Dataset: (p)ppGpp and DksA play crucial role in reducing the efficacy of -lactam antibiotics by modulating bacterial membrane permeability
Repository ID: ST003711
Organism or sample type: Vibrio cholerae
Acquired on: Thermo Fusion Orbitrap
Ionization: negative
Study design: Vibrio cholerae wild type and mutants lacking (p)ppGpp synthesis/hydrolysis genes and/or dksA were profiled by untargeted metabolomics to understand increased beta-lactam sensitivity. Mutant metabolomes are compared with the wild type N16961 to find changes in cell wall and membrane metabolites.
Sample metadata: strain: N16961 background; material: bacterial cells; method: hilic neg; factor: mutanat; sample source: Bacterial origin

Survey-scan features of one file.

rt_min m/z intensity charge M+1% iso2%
2.59 136.0281 1.0e4 - - -
2.59 382.9050 9.2e3 - - -
2.59 506.6326 8.3e3 - - -
2.59 110.0246 7.5e3 - - -
2.62 460.9926 5.7e4 - - -
2.62 136.0344 4.1e4 - - -
2.62 445.3218 3.0e4 - - -
2.62 426.3226 2.4e4 - - -
2.62 516.9914 2.1e4 - - -
2.62 836.2592 2.1e4 - - -
2.62 694.3345 2.0e4 - - -
2.62 570.9930 1.8e4 - - -
2.62 280.0364 1.5e4 - - -
2.62 277.4782 1.5e4 - - -
2.62 134.8648 1.3e4 - - -
2.62 904.7600 9.4e3 - - -
2.62 129.9403 8.2e3 - - -
2.65 437.4865 3.0e4 - - -
2.65 781.6751 2.1e4 - - -
2.65 889.0126 1.5e4 - - -
2.65 835.6771 1.5e4 - - -
2.65 406.9907 1.2e4 - - -
2.68 304.0634 3.4e4 - - -
2.68 942.0161 3.3e4 2 87 -
2.68 891.5092 2.3e4 - - -
2.68 925.6793 1.9e4 - - -
2.68 976.6864 1.6e4 - - -
2.68 728.0059 1.5e4 - - -
2.68 691.3389 1.3e4 - - -
2.68 947.2559 1.1e4 - - -
2.68 893.5059 1.1e4 - - -
2.68 917.0122 8.9e3 - - -
2.68 947.3408 8.2e3 - - -
2.71 980.6801 5.8e4 - - -
2.71 978.6832 5.2e4 - - -
2.71 251.0787 4.0e4 - - -
2.71 496.3281 1.7e4 - - -
2.71 804.0024 1.6e4 - - -
2.71 544.4915 1.3e4 - - -
2.71 303.0698 1.0e4 - - -
2.71 459.9940 8.7e3 - - -
2.74 407.9893 5.9e4 - - -
2.74 697.3302 5.6e4 - - -
2.74 981.3459 5.0e4 - - -
2.74 490.4898 3.6e4 - - -
2.74 91.9665 3.6e4 - - -
2.74 732.0000 3.5e4 - - -
2.74 553.3255 3.2e4 - - -
2.74 802.0056 2.9e4 - - -
2.74 837.6739 2.7e4 - - -
2.74 836.7581 2.3e4 - - -
2.74 586.6638 2.0e4 - - -
2.74 178.9495 1.4e4 - - -
2.74 674.3368 1.3e4 - - -
2.74 429.6509 1.2e4 - - -
2.74 555.3224 1.2e4 - - -
2.74 425.6569 1.2e4 - - -
2.74 542.4945 1.2e4 - - -
2.74 840.2528 1.2e4 - - -
2.74 841.5012 1.2e4 - - -
2.74 644.3266 1.1e4 - - -
2.74 787.6664 1.0e4 - - -
2.77 785.6691 3.4e4 - - -
2.77 445.9875 3.2e4 - - -
2.77 642.9956 2.4e4 - - -
2.77 446.6531 2.3e4 - - -
2.77 784.0048 1.7e4 - - -
2.77 514.9942 1.6e4 - - -
2.77 604.3316 1.5e4 - - -
2.77 943.2635 1.5e4 - - -
2.77 917.5111 1.3e4 - - -
2.77 870.0133 1.1e4 - - -
2.77 863.5089 9.2e3 - - -
2.77 835.7598 8.2e3 - - -
2.80 677.6653 3.7e4 - - -
2.80 678.9966 2.3e4 - - -
2.80 434.4909 2.2e4 - - -
2.80 462.3240 2.0e4 - - -
2.80 408.6549 1.2e4 - - -
2.80 229.1559 1.2e4 - - -
2.80 763.3415 1.1e4 - - -
2.80 639.0014 1.0e4 - - -
2.80 805.3341 1.0e4 - - -
2.80 733.9971 9.9e3 - - -
2.83 692.6703 5.3e4 1 26 -
2.83 218.9409 5.3e4 - - -
2.83 783.6719 5.0e4 - - -
2.83 220.9380 4.1e4 - - -
2.83 551.3283 3.9e4 - - -
2.83 766.0041 3.9e4 - - -
2.83 946.5093 3.8e4 - - -
2.83 697.9958 3.5e4 - - -
2.83 874.0079 3.3e4 - - -
2.83 553.9910 3.1e4 - - -
2.83 764.6728 3.1e4 - - -
2.83 517.3242 3.0e4 - - -
2.83 838.2564 2.5e4 - - -
2.83 926.3455 2.3e4 - - -
2.83 729.3373 2.3e4 - - -
2.83 892.0086 2.1e4 - - -
2.83 518.6555 2.1e4 3 58 -
2.83 604.9974 2.0e4 - - -
2.83 836.3423 1.9e4 - - -
2.83 696.3317 1.6e4 - - -
2.83 781.0094 1.6e4 1 71 -
2.83 661.9946 1.6e4 - - -
2.83 981.6789 1.6e4 - - -
2.83 621.9993 1.4e4 - - -
2.83 946.7579 1.3e4 - - -
2.83 919.5093 1.1e4 - - -
2.86 943.5139 5.3e4 - - -
2.86 496.9937 4.0e4 - - -
2.86 978.0175 3.6e4 1 45 -
2.86 982.6772 3.5e4 - - -
2.86 766.6699 3.5e4 - - -
2.86 834.0128 3.3e4 - - -
2.86 786.3347 2.9e4 - - -
2.86 768.0013 2.6e4 - - -
2.86 944.6787 2.6e4 - - -
2.86 587.9953 2.4e4 - - -
2.86 927.6772 2.4e4 - - -
2.86 977.3515 2.4e4 - - -
2.86 287.0555 1.9e4 - - -
2.86 931.2621 1.9e4 - - -
2.86 941.5168 1.7e4 - - -
2.86 942.6818 1.7e4 3 260 -
2.86 447.3189 1.6e4 - - -
2.86 946.6757 1.4e4 - - -
2.86 876.7604 1.4e4 2 113 -
2.86 845.6486 1.3e4 - - -
2.86 656.6692 1.3e4 - - -
2.86 380.4892 1.2e4 - - -
2.86 733.3308 1.2e4 - - -
2.86 603.6658 1.1e4 - - -
2.86 411.1080 1.1e4 - - -
2.86 502.3192 9.3e3 - - -
2.89 515.9928 5.9e4 - - -
2.89 980.0145 5.5e4 - - -
2.89 463.9880 4.5e4 - - -
2.89 784.3375 4.5e4 - - -
2.89 382.4862 3.7e4 - - -
2.89 408.9878 3.7e4 3 53 -
2.89 551.9940 3.7e4 - - -
2.89 291.2098 3.1e4 - - -
2.89 444.6561 3.0e4 - - -
2.89 384.4831 2.9e4 - - -
2.89 381.4876 2.8e4 - - -
2.89 332.4785 2.8e4 - - -
2.89 305.9769 2.6e4 - - -
2.89 466.9836 2.6e4 - - -
2.89 146.9669 2.6e4 - - -
2.89 319.2411 2.4e4 - - -
2.89 606.3287 2.1e4 - - -
2.89 353.9875 2.1e4 - - -
2.89 479.3261 2.0e4 - - -
2.89 587.3295 2.0e4 - - -
2.89 928.3425 1.8e4 - - -
2.89 606.9944 1.6e4 - - -
2.89 385.4817 1.5e4 - - -
2.89 289.1942 1.4e4 - - -
2.89 413.9804 1.3e4 - - -
2.89 405.9922 1.3e4 - - -
2.89 544.4914 1.1e4 - - -
2.89 333.4771 1.0e4 - - -
2.89 625.9935 9.4e3 - - -
2.92 500.3222 5.6e4 - - -
2.92 411.9834 4.5e4 - - -
2.92 765.3385 4.2e4 - - -
2.92 840.6693 4.1e4 - - -
2.92 500.9878 3.8e4 - - -
2.92 730.0030 3.8e4 - - -
2.92 302.9813 3.8e4 - - -
2.92 358.9801 3.4e4 - - -
2.92 692.0046 2.8e4 - - -
2.92 438.4850 2.7e4 1 39 -
2.92 185.0222 2.7e4 - - -
2.92 515.3272 2.4e4 - - -
2.92 838.7553 2.3e4 - - -
2.92 275.4812 2.2e4 - - -
2.92 639.6669 2.1e4 - - -
2.92 554.6566 2.0e4 - - -
2.92 732.6657 2.0e4 - - -
2.92 487.4941 1.7e4 - - -
2.92 747.6704 1.6e4 - - -
2.92 514.6615 1.6e4 - - -
2.92 624.6617 1.6e4 - - -
2.92 305.1891 1.4e4 - - -
2.92 607.6598 1.3e4 - - -
2.92 326.4873 1.3e4 - - -
2.92 215.1289 1.3e4 - - -
2.92 519.3209 1.1e4 - - -
2.92 731.5008 1.1e4 - - -
2.92 293.2069 1.1e4 - - -
2.92 841.2429 9.9e3 - - -
2.92 187.0192 9.5e3 - - -
2.92 545.4899 8.2e3 - - -
2.92 783.3391 7.2e3 - - -
2.95 841.0029 3.0e4 1 83 -
2.95 201.1133 2.2e4 - - -
2.95 889.5117 1.4e4 - - -
2.95 876.6705 1.4e4 - - -
2.95 982.3452 9.6e3 - - -
2.95 117.0555 8.2e3 - - -
2.98 661.3290 2.5e4 - - -
2.98 162.0421 2.1e4 - - -
2.98 130.9572 9.5e3 - - -
3.01 872.6765 3.4e4 - - -
3.01 300.9842 2.0e4 - - -
3.01 876.0050 1.9e4 - - -
3.01 948.0073 1.9e4 - - -
3.01 943.7635 1.8e4 - - -
3.01 215.0099 1.7e4 - - -
3.01 821.0047 1.6e4 - - -
3.01 799.3426 1.3e4 - - -
3.01 843.2391 1.2e4 2 128 -
3.01 132.0382 1.1e4 - - -
3.01 598.4931 9.7e3 - - -
3.01 541.4960 9.4e3 - - -
3.01 505.9667 8.8e3 - - -
3.04 834.6783 4.4e4 3 97 -
3.04 657.3350 2.6e4 - - -
3.04 804.6683 1.9e4 - - -
3.04 870.6799 1.9e4 - - -
3.04 589.3266 1.7e4 - - -
3.04 834.5121 1.7e4 - - -
3.04 769.3328 1.6e4 - - -
3.04 596.4963 1.3e4 - - -
3.04 893.0075 1.2e4 - - -
3.04 978.3502 1.1e4 - - -
3.04 265.1482 1.0e4 - - -
3.04 148.8637 1.0e4 - - -
3.04 585.9978 9.9e3 - - -
3.07 839.5043 5.6e4 1 57 -
3.07 801.3399 2.5e4 - - -
3.07 128.8920 2.3e4 - - -
3.07 931.7610 1.9e4 2 102 -
3.07 930.2637 1.8e4 2 118 -
3.07 730.5022 1.5e4 - - -
3.07 589.9926 1.2e4 - - -
3.07 129.0385 1.1e4 - - -
3.07 987.6573 8.0e3 - - -
3.10 552.6598 3.7e4 - - -
3.10 730.6687 3.0e4 - - -
3.10 800.6741 2.6e4 - - -
3.10 143.0348 1.8e4 - - -
3.10 840.3366 1.2e4 - - -
3.10 699.3271 1.1e4 - - -
3.10 132.0301 8.2e3 - - -
3.10 96.9220 8.0e3 - - -
3.13 982.0117 4.6e4 - - -
3.13 783.0063 4.2e4 - - -
3.13 481.3230 2.9e4 - - -
3.13 837.2577 2.8e4 - - -
3.13 550.6627 2.6e4 - - -
3.13 839.7538 1.8e4 - - -
3.13 904.7600 1.1e4 - - -
3.13 96.0089 1.0e4 - - -
3.16 83.0249 4.5e4 - - -
3.16 927.0114 2.2e4 - - -
3.16 110.9853 2.0e4 - - -
3.16 588.6610 1.9e4 - - -
3.16 820.3392 1.8e4 - - -
3.16 623.9967 1.7e4 - - -
3.16 929.7642 1.6e4 - - -
3.16 841.5020 1.4e4 - - -
3.16 749.6674 1.2e4 - - -
3.16 702.9757 1.1e4 - - -
3.16 842.9850 9.8e3 - - -
3.16 132.8862 7.9e3 - - -
3.19 461.9911 4.3e4 - - -
3.19 146.8666 3.4e4 - - -
3.19 435.4894 3.4e4 - - -
3.19 144.8696 3.2e4 - - -
3.19 660.6633 2.9e4 - - -
3.19 491.4883 2.8e4 - - -
3.19 924.3477 1.4e4 - - -
3.19 747.0049 1.3e4 - - -
3.19 133.0141 1.2e4 - - -
3.19 293.2069 8.8e3 - - -
3.19 844.2379 8.6e3 - - -
3.21 327.4859 5.5e4 - - -
3.21 785.0032 5.5e4 - - -
3.21 357.9816 3.6e4 - - -
3.21 436.4879 3.4e4 - - -
3.21 383.4847 3.4e4 - - -
3.21 410.9848 3.1e4 - - -
3.21 642.3298 2.8e4 - - -
3.21 488.4927 2.7e4 - - -
3.21 427.6541 2.7e4 - - -
3.21 640.9986 2.6e4 - - -
3.21 110.9167 2.6e4 - - -
3.21 465.9850 2.2e4 - - -
3.21 501.6535 2.2e4 - - -
3.21 482.6543 2.1e4 - - -
3.21 640.3327 2.1e4 - - -
3.21 946.2603 2.1e4 - - -
3.21 878.7571 1.9e4 - - -
3.21 410.6520 1.9e4 - - -
3.21 304.9783 1.6e4 - - -
3.21 458.9956 1.2e4 - - -
3.21 443.3247 1.2e4 - - -
3.21 929.6732 1.1e4 - - -
3.21 597.4949 1.1e4 - - -
3.21 933.7578 1.0e4 - - -
3.24 250.9766 5.3e4 - - -
3.24 979.3490 4.9e4 - - -
3.24 246.9824 4.4e4 - - -
3.24 199.9703 4.2e4 - - -
3.24 112.9991 3.9e4 - - -
3.24 489.4913 3.3e4 - - -
3.24 299.9857 3.3e4 - - -
3.24 426.9884 3.2e4 - - -
3.24 72.9929 3.0e4 - - -
3.24 428.3196 3.0e4 - - -
3.24 481.9887 2.8e4 - - -
3.24 605.6630 2.3e4 - - -
3.24 428.9853 2.1e4 - - -
3.24 492.4867 1.9e4 1 48 -
3.24 679.6622 1.8e4 - - -
3.24 698.6616 1.8e4 - - -
3.24 252.9736 1.8e4 - - -
3.24 352.9890 1.5e4 - - -
3.24 543.4930 1.5e4 - - -
3.24 152.0119 1.3e4 - - -
3.24 68.9956 1.3e4 - - -
3.24 176.9524 1.0e4 - - -
3.27 130.8891 2.3e4 - - -
3.27 144.9917 2.0e4 - - -
3.27 84.0089 1.5e4 - - -
3.27 256.8536 9.3e3 - - -
3.27 123.9805 7.6e3 - - -
3.30 244.9856 2.3e4 - - -
3.30 147.0298 2.0e4 - - -
3.30 194.9886 1.7e4 - - -
3.30 103.0035 1.3e4 - - -
3.30 180.9893 1.1e4 - - -
3.30 145.0141 9.0e3 - - -
3.33 189.0339 5.4e4 - - -
3.33 190.0179 4.5e4 - - -
3.33 144.0665 4.5e4 - - -
3.33 144.0301 4.2e4 - - -
3.33 99.0086 4.1e4 - - -
3.33 115.0035 4.0e4 - - -
3.33 366.1802 3.9e4 - - -
3.33 125.0009 3.8e4 - - -
3.33 227.1038 3.7e4 - - -
3.33 336.1697 3.4e4 - - -
3.33 300.1931 3.2e4 - - -
3.33 358.1808 2.1e4 - - -
3.33 158.9390 2.0e4 - - -
3.33 172.0979 1.8e4 - - -
3.33 257.1146 1.8e4 - - -
3.33 157.0505 1.6e4 - - -
3.33 261.0554 1.6e4 - - -
3.33 112.0402 1.5e4 - - -
3.33 156.0301 1.4e4 - - -
3.33 158.0458 1.2e4 - - -
3.33 174.0230 1.2e4 - - -
3.36 215.1402 5.9e4 - - -
3.36 185.0567 4.5e4 - - -
3.36 132.8677 3.7e4 - - -
3.36 166.8347 3.1e4 - - -
3.36 164.8378 2.8e4 - - -
3.36 166.8358 2.7e4 - - -
3.36 94.9652 2.2e4 - - -
3.36 230.1034 2.1e4 - - -
3.36 134.8647 1.8e4 - - -
3.36 145.0869 1.8e4 - - -
3.36 267.1293 1.6e4 - - -
3.36 103.0399 1.6e4 - - -
3.36 137.8917 1.6e4 - - -
3.36 168.8320 1.3e4 - - -
3.36 132.0123 1.3e4 - - -
3.36 161.8422 1.1e4 - - -
3.36 141.0192 9.6e3 - - -
3.36 140.0352 7.3e3 - - -
3.36 281.0360 6.4e3 - - -
3.36 114.0559 6.1e3 - - -
3.39 91.0035 5.8e4 - - -
3.39 322.1541 5.8e4 - - -
3.39 304.0476 5.1e4 - - -
3.39 137.0243 2.9e4 - - -
3.39 82.9540 2.5e4 - - -
3.39 185.0819 2.1e4 - - -
3.39 306.0446 2.0e4 - - -
3.39 131.0712 1.7e4 - - -
3.39 159.1025 1.5e4 - - -
3.39 241.1810 1.5e4 - - -
3.39 199.1340 1.2e4 - - -
3.39 267.1257 1.2e4 - - -
3.39 267.1967 1.1e4 - - -
3.39 117.0555 1.1e4 - - -
3.39 127.0763 1.1e4 - - -
3.39 173.1182 1.1e4 - - -
3.39 199.0976 9.9e3 - - -
3.39 183.1026 8.2e3 - - -
3.39 271.2280 8.1e3 - - -
3.39 706.3549 7.5e3 - - -
3.39 139.0035 7.0e3 - - -
3.39 136.9967 5.9e3 - - -
